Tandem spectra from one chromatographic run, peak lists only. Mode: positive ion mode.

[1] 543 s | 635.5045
major, above 15% of base peak: 173.153,270.224,301.222,328.259,343.853,378.023,481.861,502.886,626.978,627.471,628.477,628.980,629.451,630.547.

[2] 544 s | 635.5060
major, above 15% of base peak: 173.151,233.168,249.104,269.719,298.729,301.215,327.754,369.255,464.181,550.471,626.979,627.484,629.456,633.959.

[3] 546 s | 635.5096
major, above 15% of base peak: 173.153,174.152,298.734,356.783,385.805,412.784,462.812,471.272,551.718,588.662,626.973,627.476,628.475,629.443.

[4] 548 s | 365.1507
major, above 15% of base peak: 107.963,128.949,129.985,133.088,149.023,155.102,158.962,159.115,164.119,205.087,208.903,243.101,322.285.

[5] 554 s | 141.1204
major, above 15% of base peak: 112.087,125.968. minor, below 15%: 113.090.

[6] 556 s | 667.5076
major, above 15% of base peak: 115.110,173.158,214.157,269.716,452.333,656.001,657.001,664.509,665.009,665.514. minor, below 15%: 259.103,429.281,658.461,665.117.

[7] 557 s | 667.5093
major, above 15% of base peak: 115.110,655.996,664.510,665.010,665.510. minor, below 15%: 173.155,279.228,324.277,439.663,656.498,658.026,658.480,664.605,665.933.

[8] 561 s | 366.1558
major, above 15% of base peak: 141.118,158.963,179.093,320.272,363.921.

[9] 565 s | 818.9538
major, above 15% of base peak: 115.111,117.089,173.153,231.195,233.176,272.186,429.285,816.616,816.949,817.288. minor, below 15%: 204.152,347.283,486.345,487.319.

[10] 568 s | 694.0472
major, above 15% of base peak: 108.087,115.109,117.090,173.151,270.222,292.298,385.259,685.017,685.521,686.019,691.252,691.506,692.303,692.493.

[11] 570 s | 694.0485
major, above 15% of base peak: 115.112,117.092,173.153,175.129,292.293,301.223,545.391,685.029,685.520,687.504,691.491,691.626,692.462,692.515.

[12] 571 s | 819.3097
major, above 15% of base peak: 115.109,117.090,159.137,175.133,231.194,327.766,445.312,486.337,811.263,816.613,816.948,817.285,817.411,817.620.

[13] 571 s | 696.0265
major, above 15% of base peak: 685.026,693.532,694.033. minor, below 15%: 115.110,173.154,233.170,264.272,551.336,674.667,676.701,685.513,688.761,693.335,693.698.

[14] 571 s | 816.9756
major, above 15% of base peak: 115.073,173.153,175.134,185.133,214.160,233.173,291.216,371.239,485.338,673.465,810.926,813.106,814.114,814.649.

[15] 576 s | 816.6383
major, above 15% of base peak: 117.090,118.096,173.153,175.138,185.138,231.197,233.171,291.214,323.232,445.308,704.910,719.501,813.672,813.912.

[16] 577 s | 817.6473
major, above 15% of base peak: 115.109,117.091,173.153,234.183,328.262,348.275,349.251,413.892,773.706,810.958,811.592,814.607,814.942,815.582.

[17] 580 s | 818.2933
major, above 15% of base peak: 103.102,115.114,117.090,173.152,174.157,175.132,214.163,231.194,233.174,289.236,311.224,801.744,816.502,816.620.

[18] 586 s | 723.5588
major, above 15% of base peak: 108.087,115.111,175.132,447.295,716.276,720.521,720.779,721.020,721.315,721.478,721.519,721.756,722.023,723.565.

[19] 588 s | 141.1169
major, above 15% of base peak: 112.087,141.113. minor, below 15%: 99.071,100.954,100.972,111.928,113.090.

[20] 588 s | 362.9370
major, above 15% of base peak: 105.031,107.973,151.093,163.074,164.077,226.950,232.946,240.852,243.101,321.130.

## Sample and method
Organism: Homo sapiens
MS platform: maXis
Preparation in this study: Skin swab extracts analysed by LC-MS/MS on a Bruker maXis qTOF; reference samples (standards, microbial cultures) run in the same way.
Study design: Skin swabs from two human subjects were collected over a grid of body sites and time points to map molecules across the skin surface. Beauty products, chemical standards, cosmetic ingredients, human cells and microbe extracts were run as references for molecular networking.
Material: skin swab
Study: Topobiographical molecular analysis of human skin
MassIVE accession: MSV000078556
